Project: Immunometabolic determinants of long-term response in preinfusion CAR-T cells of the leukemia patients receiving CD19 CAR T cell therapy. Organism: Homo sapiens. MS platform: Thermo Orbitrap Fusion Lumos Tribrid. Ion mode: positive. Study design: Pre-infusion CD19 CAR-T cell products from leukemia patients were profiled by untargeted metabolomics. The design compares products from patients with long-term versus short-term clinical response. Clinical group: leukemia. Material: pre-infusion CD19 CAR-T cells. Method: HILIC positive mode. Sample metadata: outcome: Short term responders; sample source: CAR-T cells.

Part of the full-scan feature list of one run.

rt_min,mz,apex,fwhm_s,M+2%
2.92,123.0802,7.1e5,3,-
2.92,97.0647,3.3e5,3,-
2.92,345.2154,2.0e5,18,-
2.94,114.0912,7.4e5,3,-
2.94,155.9742,1.1e5,4,-
2.94,151.1230,1.1e5,65,-
2.94,376.2330,9.4e4,71,-
2.95,202.2053,1.4e5,39,-
2.95,186.2118,1.3e5,5,-
2.96,122.0713,4.7e5,3,-
2.98,782.5686,9.4e5,40,-
2.98,784.5834,8.3e5,48,-
2.98,123.0803,7.5e5,2,-
2.98,787.6031,3.4e5,21,-
2.98,756.5530,1.7e5,34,-
2.99,344.2120,9.2e5,19,-
2.99,228.2323,4.1e5,126,-
2.99,248.0971,3.9e5,23,-
2.99,97.0647,3.4e5,69,-
2.99,269.0996,2.4e5,46,-
2.99,380.2643,1.3e5,61,-
2.99,362.2175,1.1e5,14,-
2.99,135.0803,1.1e5,73,-
2.99,202.0887,1.1e5,24,-
2.99,338.1457,1.0e5,6,-
2.99,353.3245,9.6e4,32,-
2.99,272.1494,9.5e4,14,-
2.99,479.2964,9.2e4,7,-
2.99,392.2281,9.1e4,42,-
2.99,255.1591,9.0e4,8,-
3.01,238.1440,9.9e4,38,-
3.02,74.0982,1.8e5,15,-
3.02,186.2313,1.3e5,5,-
3.03,88.0756,1.0e6,5,-
3.03,122.0713,4.5e5,2,-
3.03,112.0868,4.3e5,2,-
3.03,100.0505,9.6e4,29,-
3.04,110.0712,6.0e5,3,-
3.04,783.5721,4.8e5,39,-
3.04,122.1014,1.3e5,16,-
3.05,125.0960,9.4e4,62,-
3.06,137.1072,2.2e5,99,-
3.07,120.0807,7.7e5,38,-
3.07,110.0712,7.1e5,2,-
3.07,112.0868,3.6e5,3,-
3.07,202.1083,3.2e5,2,-
3.07,82.0650,1.2e5,8,-
3.07,263.0946,9.9e4,13,-
3.09,130.1589,6.7e5,12,-
3.10,116.0705,2.0e5,46,-
3.10,178.2855,1.6e5,4,-
3.10,186.2118,1.0e5,4,-
3.11,88.0756,9.0e5,5,-
3.12,122.0988,1.1e5,30,-
3.12,114.0912,6.6e5,4,-
3.13,762.5912,1.7e5,27,-
3.13,757.5565,9.2e4,34,-
3.14,218.0924,1.4e5,63,-
3.14,167.0815,9.6e4,22,-
3.15,113.1072,6.2e5,7,-
3.15,140.0817,5.6e5,2,-
3.15,110.0712,5.5e5,3,-
3.15,122.0712,3.4e5,3,-
3.15,101.0345,2.5e5,2,-
3.16,139.1228,6.2e5,23,-
3.17,123.0803,6.4e5,12,-
3.17,192.1020,9.7e4,17,-
3.17,230.2480,9.7e4,44,-
3.20,97.0759,8.7e5,4,-
3.20,244.2636,1.3e5,23,-
3.20,730.5378,1.2e5,40,-
3.21,758.5687,9.1e5,42,-
3.21,138.0912,7.0e5,51,-
3.21,118.0862,5.6e5,35,-
3.21,146.1539,2.0e5,79,-
3.21,106.0651,1.2e5,55,-
3.22,197.1172,9.1e4,29,-
3.23,734.5629,1.4e5,44,-
3.24,101.0708,8.9e5,2,-
3.24,113.1072,6.2e5,4,-
3.24,192.1746,1.1e5,24,-
3.26,110.0711,5.2e5,2,-
3.27,88.0756,8.2e5,3,-
3.27,145.0972,3.6e5,3,-
3.27,122.0713,3.5e5,3,-
3.27,126.1025,3.1e5,3,-
3.27,112.0868,2.9e5,6,-
3.27,86.0838,2.6e5,7,-
3.27,153.1134,1.8e5,2,-
3.27,165.1133,1.5e5,7,-
3.27,128.1181,1.4e5,5,-
3.27,153.1022,1.0e5,60,-
3.27,212.9914,9.4e4,14,-
3.28,139.1229,5.3e5,50,-
3.28,140.0817,3.7e5,3,-
3.28,330.1964,1.4e5,22,-
3.28,74.0982,1.0e5,2,-
3.28,142.0974,9.7e4,9,-
3.30,88.0756,8.2e5,5,-
3.30,733.5569,4.0e5,48,-
3.30,178.2828,2.5e5,4,-
3.31,202.1082,2.4e5,4,-
3.31,161.0821,1.4e5,5,-
3.31,423.2718,1.2e5,13,-
3.31,120.0556,1.1e5,8,-
3.31,186.2119,1.1e5,26,-
3.31,178.1088,9.4e4,6,-
3.32,114.0912,6.1e5,4,-
3.34,163.0977,4.1e5,7,-
3.34,101.0345,2.3e5,9,-
3.34,86.0793,2.3e5,7,-
3.34,76.0392,2.2e5,7,-
3.34,137.0821,1.8e5,9,-
3.34,85.0396,1.5e5,8,-
3.34,179.0928,1.4e5,5,-
3.34,138.1025,1.4e5,7,-
3.34,190.1086,1.3e5,6,-
3.34,96.0681,1.2e5,5,-
3.34,167.0927,1.2e5,6,-
3.34,96.0555,1.2e5,11,-
3.34,84.0556,1.0e5,7,-
3.35,186.2300,9.3e4,6,-
3.36,129.1022,4.8e5,42,-
3.36,724.5271,9.2e4,30,-
3.37,202.2272,1.0e5,7,-
3.39,88.0756,8.2e5,7,-
3.39,102.1277,4.0e5,108,-
3.40,124.0869,8.6e5,2,-
3.40,98.0712,6.3e5,2,-
3.42,124.0523,4.6e5,26,-
3.43,706.5376,2.3e5,43,-
3.43,186.2312,1.0e5,17,-
3.45,184.1123,9.8e4,18,-
3.45,123.0804,6.7e5,69,-
3.45,178.2856,1.8e5,6,-
3.46,83.0603,1.0e6,7,-
3.46,115.1229,2.4e5,74,-
3.50,373.9631,9.1e4,55,-
3.51,202.2271,1.0e5,5,-
3.52,88.0756,7.9e5,3,-
3.53,707.5412,1.2e5,28,-
3.53,114.0912,5.1e5,33,-
3.55,88.0756,8.1e5,2,-
3.56,83.0603,9.6e5,4,-
3.56,111.0916,4.7e5,60,-
3.57,766.5369,1.1e5,40,-
3.57,202.2273,1.1e5,10,-
3.59,124.0869,4.3e5,2,-
3.63,83.0603,9.8e5,4,-
3.65,120.0807,5.4e5,26,-
3.65,281.0770,1.3e5,2,-
3.65,204.2231,9.1e4,49,-
3.66,178.2840,2.6e5,4,-
3.69,127.0865,5.0e5,33,-
3.69,282.2792,2.3e5,18,-
3.71,83.0603,1.0e6,4,-
3.71,101.0709,8.7e5,15,-
3.71,90.0549,1.6e5,34,-
3.71,186.2117,9.3e4,13,-
3.75,88.0505,3.6e5,65,-
3.75,403.4257,2.3e5,5,-
3.75,122.0713,1.3e5,5,-
3.75,126.1025,1.2e5,18,-
3.76,300.2899,1.3e5,25,-
3.77,105.0658,1.9e5,26,-
3.78,232.9982,1.9e5,60,-
3.78,162.0086,9.2e4,39,-
3.82,83.0603,9.0e5,4,-
3.82,684.2029,1.1e5,117,-
3.86,612.1828,1.1e5,128,-
3.87,83.0603,9.2e5,2,-
3.88,85.0759,7.2e5,3,-
3.88,124.0523,4.2e5,54,-
3.89,101.0709,7.8e5,8,-
3.90,202.2053,1.0e5,15,-
3.92,83.0603,8.9e5,7,-
3.94,178.2836,3.1e5,2,-
3.95,410.3743,1.5e5,55,-
3.95,792.5895,1.5e5,16,-
3.96,137.0456,4.4e5,3,-
3.96,766.5745,3.0e5,13,-
3.96,156.1131,5.8e5,86,-
3.96,116.0899,1.0e5,87,-
3.97,87.0552,4.4e5,74,-
3.98,160.1331,1.6e5,16,-
3.98,767.5779,1.6e5,10,-
4.00,124.0869,1.0e6,3,-
4.00,85.0760,3.9e5,2,-
4.01,179.0353,1.2e5,26,-
4.01,116.1433,1.0e5,20,-
4.02,794.6054,5.5e5,13,-
4.02,705.5823,9.7e4,24,-
4.04,74.0963,9.9e5,3,-
4.04,124.0869,2.9e5,2,-
4.04,110.0712,1.4e5,5,-
4.06,83.0603,8.2e5,7,-
4.06,286.0728,3.1e5,39,-
4.09,113.1072,4.5e5,7,-
4.10,98.0712,6.6e5,2,-
4.10,100.0756,6.1e5,2,-
4.10,124.0869,3.1e5,3,-
4.11,101.0709,7.1e5,10,-
4.12,74.0964,1.1e6,4,-
4.12,178.2843,4.1e5,5,-
4.12,768.5897,5.9e5,11,-
4.12,722.5103,1.8e5,6,-
4.12,526.4318,1.1e5,5,-
4.13,796.5838,2.6e5,10,-
4.13,403.4257,2.1e5,4,-
4.13,202.2053,1.1e5,3,-
4.13,537.8794,1.0e5,28,-
4.13,482.4052,9.7e4,24,-
4.13,212.9916,9.6e4,70,-
4.14,780.5536,6.0e5,11,-
4.14,479.2965,9.5e4,31,-
4.14,202.2272,9.1e4,3,-
4.15,92.0368,2.4e5,129,-
4.15,721.5070,2.1e5,27,-
4.15,208.9906,2.1e5,31,-
4.15,770.6035,1.3e5,15,-
4.15,155.9741,1.3e5,46,-
4.15,86.9517,1.3e5,7,-
4.15,344.2278,1.1e5,113,-
4.15,433.2551,9.3e4,40,-
4.16,798.5991,1.5e5,14,-
4.16,716.5584,9.5e4,14,-
4.18,100.0756,6.3e5,8,-
4.19,214.9875,6.7e5,49,-
4.19,165.9652,3.8e5,40,-
4.19,206.9918,2.7e5,39,-
4.19,167.9641,2.3e5,36,-
4.19,202.0004,1.3e5,33,-
4.19,438.3790,9.7e4,24,-
4.20,186.9931,1.8e5,99,-
4.22,154.9773,2.9e5,71,-
4.22,158.9724,1.0e5,52,-
4.22,377.2285,1.0e5,20,-
4.22,306.0052,9.3e4,21,-
4.22,83.0603,8.0e5,9,-
4.22,228.0197,7.0e5,77,-
4.24,772.5846,4.6e5,11,-
4.24,114.1025,2.8e5,83,-
4.24,202.2273,1.2e5,7,-
4.24,87.1757,9.4e4,11,-
4.24,435.2705,9.1e4,64,-
4.25,178.2854,4.3e5,6,-
4.25,754.5375,2.9e5,13,-
4.25,770.5677,1.9e5,11,-
4.25,775.6033,1.3e5,8,-
4.25,432.2802,9.9e4,28,-
4.25,396.9791,9.3e4,48,-
4.25,162.9688,1.0e5,26,-
4.25,202.2053,9.9e4,4,-
4.26,113.1072,5.2e5,17,-
4.26,712.5275,9.3e4,6,-
4.27,204.9948,4.7e5,37,-
4.27,746.6063,3.4e5,12,-
4.27,774.5991,3.1e5,8,-
4.27,748.5773,1.2e5,13,-
4.27,776.5579,1.1e5,8,-
4.27,138.0427,1.1e5,16,-
4.27,771.5724,9.4e4,7,-
4.28,163.9683,5.8e5,40,-
4.28,170.1651,3.0e5,16,-
4.28,744.5905,1.5e5,12,-
4.29,756.5535,9.4e5,9,-
4.29,472.4108,9.9e4,18,-
4.30,750.5427,3.9e5,11,-
4.30,748.5275,3.8e5,8,-
4.30,84.5090,3.3e5,7,-
4.30,84.5107,1.7e5,7,-
4.30,790.6115,1.5e5,12,-
4.30,84.2851,1.4e5,8,-
4.30,84.6205,1.3e5,7,-
4.30,550.6288,9.7e4,24,-
4.30,205.0035,9.6e4,50,-
4.31,746.5692,8.4e5,10,-
4.31,730.5382,6.7e5,11,-
4.31,184.0734,3.7e5,17,-
4.31,718.5746,3.1e5,11,-
4.31,752.5573,2.3e5,9,-
4.31,81.3945,1.2e5,10,-
4.31,461.2860,9.2e4,14,-
4.31,533.3426,9.0e4,7,-
4.33,199.9991,2.3e5,57,-
4.35,100.0756,6.0e5,8,-
4.35,724.5276,5.2e5,8,14
4.35,385.3466,9.3e4,12,-
4.36,83.0603,8.4e5,5,-
4.37,734.5642,8.9e5,11,-
4.37,790.5373,2.6e5,7,-
4.37,718.5377,2.1e5,9,-
4.37,720.5529,1.8e5,8,-
4.37,137.0588,1.5e5,55,-
4.37,793.5564,1.4e5,8,-
4.38,131.1623,4.6e5,54,-
4.38,196.0039,2.2e5,49,-
4.39,100.0756,5.1e5,15,-
4.39,178.2840,4.3e5,2,-
4.40,113.1072,5.6e5,5,-
4.40,704.5224,4.3e5,7,-
4.42,766.5371,5.8e5,7,-
4.42,792.5526,3.4e5,7,-
4.43,794.5673,1.8e5,7,-
4.44,768.5524,6.7e5,7,-
4.44,253.1446,3.5e5,9,-
4.44,184.0024,2.2e5,34,-
4.44,246.1099,2.0e5,35,-
4.44,202.2053,1.6e5,17,-
4.44,188.2284,1.4e5,15,-
4.44,186.2116,1.2e5,10,-
4.44,215.2562,1.1e5,20,-
4.45,664.5273,1.5e5,5,-
4.45,371.1011,9.2e4,31,-
4.46,740.5219,3.1e5,5,-
4.46,764.5217,2.8e5,5,-
4.46,125.1072,8.6e5,2,-
4.46,118.0862,6.9e5,52,-
4.46,403.4259,6.7e5,7,-
4.46,214.2529,5.2e5,41,-
4.46,256.2999,4.9e5,9,-
4.46,114.0661,4.2e5,20,-
4.46,200.2010,3.0e5,24,-
4.46,178.9863,2.7e5,25,-
4.46,678.5064,2.6e5,4,-
4.46,87.0440,2.0e5,15,-
4.46,201.9758,1.5e5,24,-
4.46,180.9817,1.0e5,19,-
4.47,142.1590,5.9e5,19,-
4.47,743.5403,1.0e5,4,-
4.48,131.1622,5.9e5,4,-
4.49,744.5531,3.3e5,5,-
4.49,274.2741,1.8e5,14,-
4.49,157.1335,1.4e5,11,-
4.50,268.1041,4.1e5,20,-
4.50,742.5368,2.6e5,5,-
4.50,184.2060,1.6e5,20,-
4.51,716.5220,1.6e5,4,-
4.52,202.2075,1.3e5,17,-
4.54,200.2373,3.1e5,14,-
4.54,388.2541,1.1e5,17,-
4.56,139.1228,5.1e5,15,-
4.56,224.1758,1.7e5,22,-
4.56,230.2479,1.5e5,7,-
4.56,369.3477,9.1e4,13,-
4.57,690.4699,1.3e5,4,-
4.58,83.0603,7.3e5,7,-
4.58,678.4699,2.7e5,4,-
4.59,404.4293,2.2e5,3,-
4.59,676.4540,1.8e5,3,-
4.59,153.1386,1.2e5,16,-
4.60,147.1128,3.2e5,24,-
4.60,178.2850,2.4e5,2,-
4.60,664.4554,1.8e5,4,-
4.61,125.1073,5.9e5,12,-
4.61,239.1290,2.5e5,4,-
4.62,277.1911,3.5e5,10,-
4.62,156.1495,1.7e5,4,-
4.62,157.1699,1.6e5,9,-
4.62,636.4235,4.1e5,4,10
4.63,371.3269,1.3e5,4,-
4.65,218.2114,5.4e5,21,-
4.66,622.4077,1.7e5,5,-
4.66,223.0978,1.1e5,4,-
4.67,159.0277,2.7e5,11,-
4.68,138.0490,4.4e5,12,-
4.68,428.3740,1.2e5,3,-
4.69,195.0990,2.4e5,10,-
4.69,343.2956,4.7e5,4,-
4.69,594.3766,3.5e5,4,-
4.69,138.0427,1.4e5,11,-
4.69,306.0053,1.2e5,11,-
4.69,608.3911,1.1e5,7,-
4.69,426.3580,9.5e4,3,-
4.70,240.2323,2.5e5,5,-
4.71,400.3422,6.1e5,3,-
4.71,729.5902,1.6e5,4,-
4.71,559.9486,1.1e5,16,-
4.71,189.1234,1.1e5,42,-
4.72,580.3607,3.8e5,4,-
4.73,184.0734,5.4e5,4,-
4.73,725.5563,2.5e5,4,-
4.73,78.1746,2.3e5,3,-
4.73,422.1956,2.0e5,33,-
4.73,638.4392,1.3e5,3,-
4.73,301.2852,1.3e5,5,-
4.73,78.1760,1.2e5,3,-
4.73,98.9841,1.1e5,4,-
4.74,689.5589,3.6e5,3,-
4.75,118.1226,9.5e4,25,-
4.76,178.2867,9.0e4,4,-
4.77,508.3761,1.5e5,6,-
4.77,179.0354,9.1e4,25,-
4.79,178.2841,2.1e5,2,-
4.79,216.0277,1.6e5,34,-
4.80,142.1338,6.9e5,4,-
4.80,196.1808,1.7e5,13,-
4.80,438.2981,1.7e5,6,-
4.80,502.2927,1.6e5,6,-
4.80,367.0940,1.5e5,40,-
